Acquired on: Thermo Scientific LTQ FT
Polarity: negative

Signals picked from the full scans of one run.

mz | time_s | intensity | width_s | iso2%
258.855 | 4956 | 4.8e3 | 32 | -
388.838 | 4956 | 4.6e3 | 35 | -
260.852 | 4956 | 4.2e3 | 32 | -
1465.984 | 4956 | 2.6e3 | 19 | -
409.224 | 4956 | 2.1e3 | 29 | -
525.196 | 4956 | 2.0e3 | 170 | -
390.835 | 4956 | 1.8e3 | 30 | -
384.843 | 4958 | 4.1e3 | 41 | -
442.849 | 4958 | 3.4e3 | 35 | -
760.139 | 4958 | 2.6e3 | 38 | -
1085.913 | 4958 | 1.9e3 | 17 | -
958.769 | 4958 | 1.8e3 | 20 | -
1323.660 | 4966 | 2.6e3 | 122 | -
1319.656 | 4971 | 8.1e3 | 159 | -
1181.438 | 4971 | 2.3e3 | 40 | -
961.149 | 4980 | 1.9e3 | 25 | -
1291.243 | 5023 | 2.2e3 | 14 | -
714.820 | 5028 | 3.2e3 | 42 | 94
843.961 | 5028 | 1.9e3 | 37 | -
